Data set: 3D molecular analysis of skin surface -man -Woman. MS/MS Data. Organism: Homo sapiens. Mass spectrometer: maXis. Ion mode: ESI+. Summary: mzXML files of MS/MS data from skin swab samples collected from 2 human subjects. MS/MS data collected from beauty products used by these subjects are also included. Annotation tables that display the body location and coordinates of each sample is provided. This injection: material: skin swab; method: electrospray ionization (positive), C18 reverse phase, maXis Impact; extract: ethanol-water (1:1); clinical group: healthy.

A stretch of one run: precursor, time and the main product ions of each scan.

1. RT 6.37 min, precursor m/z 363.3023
ms2 <- data.frame(MZ = c(117.067, 133.064, 135.106, 153.016, 195.112, 221.085, 275.192, 281.163, 330.893, 361.157),
  ab = c(70.2, 52.2, 55.2, 64.2, 64.2, 65.7, 50.7, 68.7, 100.0, 79.1))

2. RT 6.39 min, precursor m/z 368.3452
ms2 <- data.frame(MZ = c(134.854, 142.155, 145.101, 171.022, 275.155, 327.198, 329.203, 337.825, 345.211, 366.139),
  ab = c(15.7, 13.9, 13.9, 15.1, 15.4, 100.0, 14.5, 14.5, 33.4, 21.4))

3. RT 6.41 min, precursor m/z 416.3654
ms2 <- data.frame(MZ = c(125.934, 146.107, 297.281, 298.283, 345.243, 373.155, 374.283, 414.258, 414.356, 414.399),
  ab = c(9.8, 8.9, 100.0, 14.6, 10.2, 9.5, 12.1, 8.7, 21.7, 13.5))

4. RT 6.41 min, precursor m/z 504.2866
ms2 <- data.frame(MZ = c(99.082, 124.082, 199.132, 262.123, 265.063, 407.338, 444.190, 469.194, 501.456, 502.292),
  ab = c(59.5, 61.9, 59.5, 60.7, 64.3, 100.0, 71.5, 61.9, 81.0, 72.6))

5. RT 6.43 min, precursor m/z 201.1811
ms2 <- data.frame(MZ = c(109.973, 112.933, 113.961, 117.088, 130.058, 131.109, 161.098, 183.180, 188.132, 199.191),
  ab = c(65.6, 78.1, 79.7, 70.3, 60.9, 60.9, 68.7, 100.0, 87.5, 87.5))

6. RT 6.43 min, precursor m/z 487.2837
ms2 <- data.frame(MZ = c(128.046, 133.083, 139.006, 239.148, 240.161, 365.151, 406.171, 407.336, 408.339, 485.284),
  ab = c(14.6, 18.1, 18.8, 24.2, 14.6, 15.5, 16.2, 100.0, 49.3, 34.3))

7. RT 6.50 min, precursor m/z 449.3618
ms2 <- data.frame(MZ = c(107.085, 173.130, 190.121, 204.885, 324.332, 365.147, 383.147, 392.371, 424.188, 449.367),
  ab = c(9.0, 9.0, 11.5, 9.6, 10.8, 12.0, 8.7, 9.6, 8.8, 100.0))

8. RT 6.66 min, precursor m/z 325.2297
ms2 <- data.frame(MZ = c(115.892, 160.197, 201.182, 233.124, 275.954, 282.121, 285.275, 286.281, 306.711, 323.188),
  ab = c(100.0, 84.7, 84.7, 71.2, 74.6, 74.6, 94.9, 76.3, 71.2, 74.6))

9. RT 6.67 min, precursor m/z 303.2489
ms2 <- data.frame(MZ = c(111.122, 127.147, 193.204, 211.214, 212.220, 231.151, 250.035, 268.143, 283.007, 285.245),
  ab = c(78.0, 62.7, 88.1, 67.8, 76.3, 74.6, 78.0, 94.9, 78.0, 100.0))

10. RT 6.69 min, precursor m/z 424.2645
ms2 <- data.frame(MZ = c(144.076, 232.129, 283.262, 324.323, 329.197, 385.177, 386.179, 413.784, 414.292, 421.288),
  ab = c(25.0, 29.3, 33.2, 32.4, 24.6, 100.0, 48.1, 44.5, 24.2, 29.7))

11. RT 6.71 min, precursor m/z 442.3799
ms2 <- data.frame(MZ = c(107.085, 176.102, 199.118, 225.094, 266.155, 309.278, 310.286, 315.175, 410.250, 437.167),
  ab = c(28.6, 30.2, 29.2, 28.1, 27.1, 100.0, 42.2, 44.8, 34.4, 30.7))

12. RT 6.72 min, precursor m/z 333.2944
ms2 <- data.frame(MZ = c(151.092, 177.115, 189.041, 200.866, 249.940, 261.125, 305.207, 315.270, 331.099),
  ab = c(57.4, 59.3, 70.4, 100.0, 22.2, 66.7, 64.8, 44.5, 74.1))

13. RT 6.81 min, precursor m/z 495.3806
ms2 <- data.frame(MZ = c(133.084, 177.112, 257.255, 301.274, 309.222, 316.158, 327.200, 390.206, 461.975, 495.386),
  ab = c(81.8, 67.3, 100.0, 72.7, 56.3, 50.9, 99.1, 56.3, 60.9, 66.4))

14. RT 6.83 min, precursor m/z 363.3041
ms2 <- data.frame(MZ = c(133.088, 151.095, 177.112, 195.124, 196.125, 213.224, 257.247, 281.246, 319.286, 326.010),
  ab = c(72.0, 16.9, 40.7, 100.0, 26.3, 21.3, 25.4, 15.2, 10.2, 10.2))

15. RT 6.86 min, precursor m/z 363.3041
ms2 <- data.frame(MZ = c(131.065, 159.114, 169.195, 195.123, 257.258, 281.241, 282.245, 306.178, 361.363, 363.307),
  ab = c(43.0, 45.6, 42.1, 100.0, 56.2, 57.0, 43.0, 54.4, 55.3, 86.9))

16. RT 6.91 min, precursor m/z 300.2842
ms2 <- data.frame(MZ = c(111.120, 123.122, 143.116, 223.096, 258.245, 259.298, 283.262, 284.268, 298.244, 298.344),
  ab = c(61.6, 56.2, 78.1, 57.5, 61.6, 80.8, 64.4, 67.1, 100.0, 86.3))

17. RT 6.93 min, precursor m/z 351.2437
ms2 <- data.frame(MZ = c(153.104, 165.090, 181.161, 224.098, 233.176, 237.211, 306.795, 309.145, 349.186, 349.268),
  ab = c(61.4, 58.7, 64.0, 64.0, 57.4, 56.0, 56.0, 66.7, 100.0, 93.4))

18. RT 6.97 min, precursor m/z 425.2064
ms2 <- data.frame(MZ = c(155.098, 203.075, 206.927, 279.244, 310.136, 324.327, 355.273, 365.194, 385.174, 385.238),
  ab = c(44.4, 40.9, 40.0, 44.4, 42.6, 55.7, 46.1, 91.3, 100.0, 40.9))

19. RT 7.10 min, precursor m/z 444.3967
ms2 <- data.frame(MZ = c(112.124, 173.096, 225.214, 311.293, 312.297, 313.296, 403.726, 427.275, 442.382, 442.870),
  ab = c(12.9, 8.9, 9.5, 100.0, 26.3, 13.6, 11.0, 9.1, 11.2, 10.4))

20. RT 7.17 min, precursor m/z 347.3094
ms2 <- data.frame(MZ = c(133.088, 151.096, 152.109, 157.100, 197.228, 227.207, 289.184, 307.789, 309.198, 329.288),
  ab = c(80.7, 100.0, 66.7, 77.2, 84.2, 70.2, 94.7, 84.2, 84.2, 82.5))

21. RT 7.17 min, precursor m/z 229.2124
ms2 <- data.frame(MZ = c(97.936, 103.075, 116.057, 117.092, 139.116, 148.122, 158.958, 173.156, 189.124, 200.147),
  ab = c(88.4, 86.5, 88.4, 86.5, 86.5, 98.1, 86.5, 98.1, 96.1, 100.0))

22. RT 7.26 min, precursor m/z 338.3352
ms2 <- data.frame(MZ = c(97.101, 98.979, 131.079, 133.103, 135.009, 184.176, 225.217, 282.275, 291.232, 321.317),
  ab = c(36.8, 52.7, 43.0, 32.5, 39.5, 38.6, 36.0, 36.0, 32.5, 100.0))

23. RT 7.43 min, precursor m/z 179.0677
ms2 <- data.frame(MZ = c(94.043, 94.056, 118.042, 132.006, 133.067, 148.108, 161.062, 179.064),
  ab = c(22.1, 12.4, 40.7, 24.8, 26.9, 27.6, 100.0, 35.2))

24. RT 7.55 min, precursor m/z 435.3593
ms2 <- data.frame(MZ = c(91.054, 121.069, 127.154, 133.088, 152.043, 178.117, 197.232, 233.922, 239.151, 369.297),
  ab = c(26.0, 24.4, 21.2, 37.6, 23.2, 21.2, 21.6, 25.6, 100.0, 27.6))

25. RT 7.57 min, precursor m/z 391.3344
ms2 <- data.frame(MZ = c(87.944, 133.088, 134.090, 195.123, 196.127, 199.211, 241.256, 258.066, 325.269, 389.406),
  ab = c(33.8, 90.7, 32.4, 100.0, 51.1, 35.3, 35.3, 36.7, 51.1, 37.4))

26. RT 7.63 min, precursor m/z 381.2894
ms2 <- data.frame(MZ = c(196.898, 248.126, 264.959, 314.995, 315.214, 322.155, 338.924, 363.300, 366.367, 379.278),
  ab = c(90.0, 68.3, 63.3, 70.0, 68.3, 65.0, 76.7, 75.0, 95.0, 100.0))

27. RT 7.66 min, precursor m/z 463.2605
ms2 <- data.frame(MZ = c(193.960, 293.860, 372.798, 382.987, 383.155, 383.314, 384.315, 385.320, 397.231, 429.368),
  ab = c(4.5, 4.1, 5.2, 4.0, 4.1, 100.0, 27.3, 6.7, 5.1, 4.7))

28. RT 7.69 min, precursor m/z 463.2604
ms2 <- data.frame(MZ = c(102.069, 157.105, 302.031, 337.208, 351.233, 383.311, 384.323, 427.350, 442.326, 460.296),
  ab = c(9.8, 9.3, 10.8, 12.5, 8.5, 100.0, 21.4, 9.6, 10.2, 10.2))

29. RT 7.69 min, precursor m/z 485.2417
ms2 <- data.frame(MZ = c(95.105, 219.142, 309.277, 355.224, 372.911, 399.264, 470.367, 483.329, 483.372, 483.417),
  ab = c(54.8, 40.0, 46.1, 41.8, 44.4, 40.0, 46.1, 64.4, 62.6, 100.0))

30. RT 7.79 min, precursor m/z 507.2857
ms2 <- data.frame(MZ = c(166.093, 188.033, 230.184, 290.763, 314.289, 427.339, 428.348, 481.298, 493.427, 505.345),
  ab = c(9.6, 8.2, 7.8, 6.8, 8.2, 100.0, 36.5, 7.1, 6.7, 25.1))

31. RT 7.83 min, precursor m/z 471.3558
ms2 <- data.frame(MZ = c(158.084, 177.163, 193.085, 219.128, 431.804, 441.280, 443.381, 468.533, 469.248, 469.347),
  ab = c(28.4, 25.7, 26.2, 26.8, 30.0, 30.0, 25.7, 25.7, 28.9, 100.0))

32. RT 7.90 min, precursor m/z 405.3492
ms2 <- data.frame(MZ = c(107.071, 125.135, 133.091, 195.123, 339.279, 360.319, 366.237, 378.285, 385.230, 403.252),
  ab = c(26.7, 25.6, 32.8, 100.0, 51.7, 27.8, 27.2, 30.5, 33.9, 25.6))

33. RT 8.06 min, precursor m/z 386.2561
ms2 <- data.frame(MZ = c(174.137, 216.092, 345.221, 383.267, 383.305, 383.764, 384.203, 384.318, 384.726, 386.261),
  ab = c(16.9, 17.2, 16.2, 20.9, 24.7, 15.9, 17.2, 26.9, 15.3, 100.0))

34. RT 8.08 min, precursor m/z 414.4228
ms2 <- data.frame(MZ = c(164.164, 213.168, 282.242, 353.276, 366.157, 366.391, 367.427, 395.361, 396.415, 397.420),
  ab = c(25.9, 25.5, 22.7, 20.8, 21.8, 37.0, 20.8, 66.2, 100.0, 56.5))

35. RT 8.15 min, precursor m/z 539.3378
ms2 <- data.frame(MZ = c(95.014, 240.249, 281.140, 292.272, 313.179, 355.172, 450.297, 507.413, 510.503, 537.374),
  ab = c(18.9, 20.8, 19.6, 18.5, 17.7, 18.1, 19.2, 17.3, 19.6, 100.0))

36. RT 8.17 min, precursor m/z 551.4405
ms2 <- data.frame(MZ = c(121.038, 133.088, 177.112, 221.139, 283.177, 327.200, 357.335, 376.222, 549.381, 551.448),
  ab = c(16.5, 57.7, 26.3, 36.6, 17.8, 30.7, 20.9, 15.0, 22.4, 100.0))

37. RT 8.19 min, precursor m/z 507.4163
ms2 <- data.frame(MZ = c(133.088, 177.112, 195.124, 221.138, 269.278, 283.175, 313.316, 381.289, 441.343, 464.407),
  ab = c(64.1, 48.9, 45.7, 67.4, 52.7, 100.0, 82.1, 48.9, 48.4, 68.5))

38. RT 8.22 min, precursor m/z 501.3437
ms2 <- data.frame(MZ = c(128.148, 199.099, 226.954, 312.225, 313.105, 362.955, 441.347, 499.195, 499.265, 499.368),
  ab = c(13.5, 11.2, 17.9, 10.5, 11.7, 11.2, 9.9, 11.2, 100.0, 15.2))

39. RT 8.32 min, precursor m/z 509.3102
ms2 <- data.frame(MZ = c(147.081, 255.235, 378.212, 405.849, 437.284, 441.360, 506.751, 507.319, 507.394, 507.798),
  ab = c(89.2, 68.9, 75.6, 72.9, 68.9, 77.0, 70.3, 98.6, 100.0, 70.3))

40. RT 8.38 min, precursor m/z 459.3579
ms2 <- data.frame(MZ = c(113.136, 117.095, 132.109, 141.167, 187.097, 255.271, 256.282, 313.315, 330.177, 436.278),
  ab = c(45.7, 29.3, 27.4, 54.2, 100.0, 28.7, 33.5, 42.7, 31.1, 33.5))

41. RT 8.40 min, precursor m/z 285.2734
ms2 <- data.frame(MZ = c(103.077, 113.100, 122.102, 125.102, 128.165, 131.109, 167.143, 173.157, 267.261, 285.277),
  ab = c(28.7, 23.8, 23.8, 24.3, 24.3, 26.5, 24.3, 30.9, 26.5, 100.0))

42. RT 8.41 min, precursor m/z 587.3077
ms2 <- data.frame(MZ = c(131.020, 142.938, 177.112, 199.124, 239.089, 329.238, 344.748, 484.372, 507.439, 585.438),
  ab = c(79.4, 82.6, 72.8, 62.0, 100.0, 65.2, 59.8, 92.4, 92.4, 67.4))

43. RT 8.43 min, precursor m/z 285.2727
ms2 <- data.frame(MZ = c(153.125, 159.141, 173.160, 201.207, 205.196, 229.225, 230.226, 244.101, 266.172, 283.145),
  ab = c(62.7, 76.3, 100.0, 72.9, 76.3, 74.6, 74.6, 55.9, 67.8, 62.7))

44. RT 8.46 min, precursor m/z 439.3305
ms2 <- data.frame(MZ = c(114.951, 149.132, 162.912, 244.285, 301.209, 327.759, 395.247, 400.199, 437.231, 437.336),
  ab = c(48.9, 54.3, 51.1, 45.7, 51.1, 53.3, 46.7, 50.0, 100.0, 59.8))

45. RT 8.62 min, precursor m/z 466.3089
ms2 <- data.frame(MZ = c(120.050, 137.053, 243.154, 279.201, 358.265, 395.314, 424.902, 463.296, 464.302, 464.430),
  ab = c(51.6, 71.4, 54.9, 60.4, 58.2, 52.7, 60.4, 73.6, 57.1, 100.0))

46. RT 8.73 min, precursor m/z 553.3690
ms2 <- data.frame(MZ = c(283.269, 298.339, 359.762, 539.417, 545.178, 550.626, 550.898, 551.353, 551.627, 551.695),
  ab = c(31.8, 24.7, 27.3, 30.8, 25.8, 100.0, 30.8, 96.0, 40.9, 30.3))

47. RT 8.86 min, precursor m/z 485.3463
ms2 <- data.frame(MZ = c(183.121, 331.172, 335.088, 372.422, 426.363, 482.001, 482.259, 483.301, 483.385, 483.575),
  ab = c(84.5, 63.4, 60.6, 62.0, 74.6, 62.0, 69.0, 60.6, 100.0, 66.2))

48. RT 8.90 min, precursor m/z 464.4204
ms2 <- data.frame(MZ = c(113.130, 158.968, 195.120, 197.227, 255.270, 300.025, 313.310, 314.321, 447.404, 448.401),
  ab = c(34.1, 31.9, 38.4, 48.1, 100.0, 27.0, 37.8, 30.3, 76.2, 49.7))

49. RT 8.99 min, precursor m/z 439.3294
ms2 <- data.frame(MZ = c(173.081, 229.864, 270.315, 274.934, 289.276, 305.834, 315.158, 357.369, 370.887, 437.233),
  ab = c(45.3, 45.3, 47.3, 46.3, 44.2, 47.3, 45.3, 49.5, 43.2, 100.0))

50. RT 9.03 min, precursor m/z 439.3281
ms2 <- data.frame(MZ = c(271.091, 284.845, 295.164, 417.192, 430.243, 433.199, 437.190, 437.235, 437.418, 437.483),
  ab = c(5.5, 7.2, 21.5, 13.7, 6.8, 8.1, 9.4, 100.0, 7.8, 12.1))

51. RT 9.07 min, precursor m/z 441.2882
ms2 <- data.frame(MZ = c(272.735, 314.992, 371.176, 392.652, 403.119, 403.263, 438.517, 439.352, 439.504, 441.294),
  ab = c(50.4, 38.5, 35.8, 36.7, 40.4, 34.9, 37.6, 66.1, 57.8, 100.0))

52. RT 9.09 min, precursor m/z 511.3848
ms2 <- data.frame(MZ = c(135.000, 242.929, 270.980, 306.882, 309.996, 311.010, 349.915, 395.358, 441.291, 509.335),
  ab = c(43.2, 56.9, 44.1, 45.1, 100.0, 63.7, 48.0, 54.9, 63.7, 45.1))

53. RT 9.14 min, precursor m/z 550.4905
ms2 <- data.frame(MZ = c(125.060, 141.166, 142.944, 188.088, 352.888, 438.313, 475.079, 505.452, 527.979, 548.493),
  ab = c(47.2, 42.5, 49.1, 52.8, 51.0, 48.1, 47.2, 100.0, 48.1, 51.9))

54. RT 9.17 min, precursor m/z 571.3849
ms2 <- data.frame(MZ = c(255.270, 265.962, 317.169, 343.195, 432.878, 540.342, 567.430, 568.409, 569.316, 569.431),
  ab = c(25.4, 37.1, 39.6, 27.4, 31.5, 29.5, 27.4, 66.5, 100.0, 47.2))

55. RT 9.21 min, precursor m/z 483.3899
ms2 <- data.frame(MZ = c(86.899, 220.063, 261.798, 265.961, 369.903, 375.296, 479.889, 480.548, 481.260, 481.553),
  ab = c(20.7, 22.8, 29.9, 28.3, 23.4, 22.3, 23.9, 62.0, 100.0, 39.7))

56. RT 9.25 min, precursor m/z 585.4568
ms2 <- data.frame(MZ = c(226.949, 253.233, 255.234, 270.960, 278.105, 314.999, 334.826, 450.994, 583.392, 583.432),
  ab = c(64.8, 37.9, 100.0, 35.9, 33.8, 49.0, 33.1, 35.2, 39.3, 36.6))

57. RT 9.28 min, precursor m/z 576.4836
ms2 <- data.frame(MZ = c(257.175, 271.163, 444.703, 545.387, 563.492, 564.575, 572.899, 573.388, 574.329, 574.398),
  ab = c(67.3, 48.6, 50.4, 48.6, 94.4, 57.9, 74.7, 100.0, 50.4, 71.0))

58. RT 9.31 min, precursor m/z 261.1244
ms2 <- data.frame(MZ = c(136.012, 149.130, 177.950, 189.119, 193.960, 243.089, 259.115),
  ab = c(67.2, 58.2, 46.3, 67.2, 26.9, 58.2, 100.0))

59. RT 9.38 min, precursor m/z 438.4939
ms2 <- data.frame(MZ = c(186.223, 214.251, 242.282, 270.315, 299.350, 343.114, 371.161, 372.157, 382.965, 406.210),
  ab = c(67.6, 74.5, 100.0, 76.5, 40.2, 52.0, 43.1, 41.2, 47.0, 51.0))

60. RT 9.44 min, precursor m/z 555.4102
ms2 <- data.frame(MZ = c(183.068, 255.231, 282.272, 354.981, 472.463, 541.300, 551.627, 551.917, 553.370, 553.869),
  ab = c(43.5, 95.3, 44.4, 45.4, 46.3, 50.9, 49.1, 45.4, 100.0, 45.4))
